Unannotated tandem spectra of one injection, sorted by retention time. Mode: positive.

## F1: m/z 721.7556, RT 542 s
Low:
59.0616 / 369.3539 / 424.3782 / 451.2207 / 538.5025 / 576.4975 / 580.5356 / 616.6392 / 686.5896 / 703.6824
Mid:
88.1122 / 397.2749 / 634.6498
Top:
721.7576

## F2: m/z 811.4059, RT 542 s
Low:
184.0732 / 185.0775 / 752.5311 / 752.5761
Mid:
709.3791
Top:
811.4072

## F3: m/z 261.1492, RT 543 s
Low:
54.9899 / 115.0568 / 158.9952 / 160.0148 / 164.9550
Mid:
99.9779 / 140.9791 / 159.0220 / 200.9666 / 201.0356 / 201.0610 / 201.1137
High:
140.0006 / 142.0304 / 159.0320 / 160.0381
Top:
98.9746

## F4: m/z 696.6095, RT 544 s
Low:
161.1281 / 293.2079 / 297.2733 / 310.3109 / 311.2245 / 325.3116 / 328.3153 / 339.2811 / 397.3317 / 409.3322 / 411.3413 / 425.3549 / 437.3610 / 439.3887 / 440.4204 / 451.3718 / 453.3894 / 495.4313 / 537.4761 / 537.4927 / 563.4861 / 563.5142 / 577.5197 / 581.5374 / 591.5244 / 591.5516 / 660.6371 / 661.5954 / 661.6385 / 674.6516 / 679.5673 / 679.6044
Mid:
369.3519 / 423.3486 / 678.6746
Top:
696.6121

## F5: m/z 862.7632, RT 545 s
Low:
545.4626 / 548.4852 / 551.5096 / 564.4524 / 566.4800 / 567.4830 / 574.4843 / 576.5063 / 577.5578 / 588.4689 / 590.4864 / 601.5176 / 603.5341 / 617.5024 / 686.6417 / 760.5586 / 785.7038 / 803.6932 / 809.6943 / 809.7173
Mid:
547.4684 / 549.4904 / 563.4662 / 565.4720 / 571.4714 / 573.4872 / 577.5118 / 589.4774 / 591.5002 / 761.5733 / 761.6176 / 804.6818
High:
575.5056 / 780.5549 / 845.7156
Top:
827.7192

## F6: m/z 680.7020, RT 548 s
Low:
59.0622 / 439.2020 / 662.6672
Mid:
495.2641 / 551.3286 / 607.3896
High:
680.7019
Top:
663.4512

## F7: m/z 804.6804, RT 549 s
Low:
88.1120 / 184.0724 / 301.1482 / 493.4240 / 495.4430 / 521.4587 / 545.4568 / 573.4880 / 575.4979 / 575.5333 / 577.5136 / 577.5374 / 603.5409 / 621.4889 / 686.6344 / 744.4611 / 744.6301 / 745.4761 / 745.5134 / 787.6619
High:
413.2635 / 414.2688
Top:
804.6847

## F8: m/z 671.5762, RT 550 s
Low:
133.1035 / 135.1171 / 147.1139 / 149.1357 / 161.1279 / 189.1604 / 229.1921 / 243.2077 / 257.2231 / 259.2388 / 303.2350 / 367.3364 / 383.3129 / 384.3512 / 393.3013 / 550.3458 / 559.4331 / 636.5995
High:
369.3525
Top:
671.5804

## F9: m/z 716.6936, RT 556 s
Mid:
59.0626
Top:
716.6926

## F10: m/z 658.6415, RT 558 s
Mid:
360.3521 / 658.6451
Top:
640.6296

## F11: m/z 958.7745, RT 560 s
Low:
88.1130 / 663.4504
Mid:
301.1403
Top:
680.6207

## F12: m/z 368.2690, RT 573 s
Low:
90.1138 / 90.1217 / 101.0623 / 199.9626 / 241.2002 / 266.9814 / 280.0963 / 282.9720 / 302.1447 / 308.1741 / 323.3130 / 351.2344
High:
89.1160
Top:
88.1128 / 368.2635

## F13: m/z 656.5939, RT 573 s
Low:
135.1177 / 147.1147 / 161.1291 / 189.1692 / 243.2137 / 259.2443 / 271.2289 / 281.0160 / 309.0377 / 309.0492 / 327.0587 / 337.0741 / 383.3212 / 439.3646 / 439.4107 / 467.4246 / 469.3995 / 495.4219 / 495.4560 / 549.2900 / 551.4904 / 579.3337 / 591.3476 / 591.3934 / 621.4084 / 621.4347 / 639.4218 / 639.4448 / 639.5383
Mid:
439.3835 / 639.5775
High:
656.6033
Top:
369.3539

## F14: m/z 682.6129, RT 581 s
Low:
161.1340 / 233.2255 / 279.2346 / 647.6274 / 665.6378
Mid:
297.2432 / 665.4715 / 665.5917
High:
682.6168
Top:
369.3513

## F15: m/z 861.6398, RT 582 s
Low:
313.2728 / 574.4944 / 575.5048 / 576.5083 / 577.5201 / 578.5214 / 588.4725 / 602.5273 / 604.5377 / 826.6975
High:
549.4885 / 844.7120
Top:
550.4921

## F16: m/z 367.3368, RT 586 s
Low:
322.3127
Mid:
367.3373
High:
89.1161
Top:
88.1131

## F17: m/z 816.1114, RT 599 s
Low:
166.0601 / 186.0720 / 233.1977 / 516.5194 / 549.5094 / 577.5103 / 797.6646 / 799.6549
Mid:
758.5531
Top:
184.0731

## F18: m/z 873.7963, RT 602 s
Low:
261.2208 / 262.2245 / 263.2340 / 549.4798 / 572.4764 / 597.4883 / 603.5217 / 604.5283 / 855.7369 / 870.9743
Mid:
573.4805 / 598.4903 / 838.7292
High:
574.4900 / 577.5097 / 578.5123 / 599.4952 / 600.5013 / 601.5101 / 602.5124
Top:
575.4950 / 576.5010 / 856.7390

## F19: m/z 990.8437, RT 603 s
Low:
599.5010 / 601.5198 / 679.5708 / 909.5352 / 973.7584 / 973.7863
Mid:
88.1129
Top:
990.8436

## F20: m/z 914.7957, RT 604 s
Low:
88.1134 / 577.5155 / 599.5031 / 601.5182 / 605.5505 / 613.4826 / 615.5034
Mid:
897.7567
High:
603.5342
Top:
914.7834

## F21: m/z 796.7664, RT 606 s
Low:
577.5175 / 779.6994 / 794.1877
Mid:
495.4418 / 521.4575 / 549.4881 / 552.5078 / 553.5120 / 578.5228
High:
496.4445 / 497.4485 / 524.4763 / 525.4791 / 550.4921 / 579.5267
Top:
522.4609 / 523.4648 / 551.4958

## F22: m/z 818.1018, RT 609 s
Low:
261.2271 / 573.5048 / 759.5535
Mid:
185.0800 / 518.5206 / 520.4492 / 521.4478 / 521.4736 / 547.4899 / 561.5828 / 800.7640
High:
523.4503 / 545.4537 / 573.4855 / 575.5084 / 577.5231 / 799.6580 / 799.6989 / 800.7320 / 800.7959
Top:
184.0714 / 551.5054

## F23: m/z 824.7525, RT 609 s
Low:
522.4532 / 522.4741 / 523.4645 / 524.4686 / 525.4741 / 526.4813 / 527.4801 / 547.4738 / 548.4781 / 549.4798 / 552.4973 / 553.4971 / 576.5104 / 577.5106 / 578.5142 / 579.5169 / 580.5247 / 581.5317 / 606.5353 / 607.5505 / 807.7280
Mid:
550.4819 / 551.4868
Top:
824.7540

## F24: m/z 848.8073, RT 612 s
Low:
237.2214 / 239.2351 / 263.2368 / 264.2397 / 313.2716 / 314.2766 / 552.5059 / 553.5119 / 578.5215 / 579.5256 / 601.5187 / 604.5367 / 605.5402 / 813.7225 / 846.0483
Mid:
547.4709 / 602.5222
High:
548.4750 / 549.4824 / 573.4872 / 603.5254 / 831.7364
Top:
550.4897 / 551.4931 / 574.4904 / 575.4942 / 576.5052 / 577.5088

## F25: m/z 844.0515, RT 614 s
Mid:
107.0465 / 586.4944 / 589.5456
High:
184.0679 / 546.4684 / 547.4686 / 551.5132 / 587.4604
Top:
571.4737 / 573.4948 / 577.5088

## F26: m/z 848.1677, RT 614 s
Low:
261.2211 / 313.2737 / 314.2767 / 524.4762 / 547.4717 / 577.5168 / 578.5228 / 601.5195 / 812.7254 / 845.0604
Mid:
548.4760 / 549.4880 / 551.5040 / 575.5023 / 602.5251 / 830.7346
High:
550.4924 / 552.5074 / 573.4890 / 576.5083
Top:
574.4927

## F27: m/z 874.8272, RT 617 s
Low:
243.2112 / 244.2144 / 245.2248 / 261.2220 / 262.2251 / 263.2350 / 264.2402 / 265.2500 / 313.2733 / 314.2781 / 338.2770 / 339.2871 / 340.2940 / 549.4877 / 550.4930 / 551.4958 / 552.5087 / 553.5058 / 604.5406 / 605.5405 / 856.7474 / 871.9880
Mid:
573.4891 / 599.5053 / 602.5244 / 603.5273 / 839.7437
High:
574.4930 / 578.5237 / 579.5264
Top:
575.4992 / 576.5079 / 577.5126 / 600.5082 / 601.5121 / 857.7537

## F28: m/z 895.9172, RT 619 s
Low:
116.1416 / 551.5070 / 573.4822 / 598.5065 / 808.5675 / 827.7571 / 829.7197 / 830.6496 / 830.6721 / 860.7205 / 892.9317
Mid:
550.4916 / 577.5146 / 578.5258 / 579.5256 / 580.5272
High:
89.1162 / 827.7087
Top:
88.1122

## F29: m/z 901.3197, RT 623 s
Low:
203.1764 / 204.1812 / 265.2529 / 269.2264 / 270.2286 / 287.2361 / 288.2397 / 289.2458 / 313.2746 / 314.2776 / 339.2856 / 340.2926 / 341.2951 / 552.5098 / 553.5051 / 575.5045 / 576.5043 / 599.5031 / 625.5258 / 628.5324 / 882.8664 / 901.3300
Mid:
577.5173 / 580.5280 / 600.5060 / 602.5186 / 603.5287 / 604.5341 / 626.5209 / 883.7644 / 884.7662
High:
601.5150 / 627.5233
Top:
578.5215 / 579.5241

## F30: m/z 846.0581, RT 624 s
Low:
221.0469 / 547.4444
Mid:
549.5068 / 551.5188 / 572.4701 / 574.5015 / 743.6545 / 787.6008 / 828.7324
High:
547.4783 / 549.4871 / 575.4841 / 575.5151
Top:
573.4839

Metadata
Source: Homo sapiens
Study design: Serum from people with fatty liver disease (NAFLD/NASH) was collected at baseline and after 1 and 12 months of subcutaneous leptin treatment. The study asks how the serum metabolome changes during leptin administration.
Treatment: subcutaneous leptin
Time: baseline
Clinical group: fatty liver disease (NAFLD)
Method: positive mode QTOF
Material: serum
Project: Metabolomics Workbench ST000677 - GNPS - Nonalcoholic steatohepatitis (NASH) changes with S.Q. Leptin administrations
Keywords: Metabolomics Workbench, ST000677, MS analysis
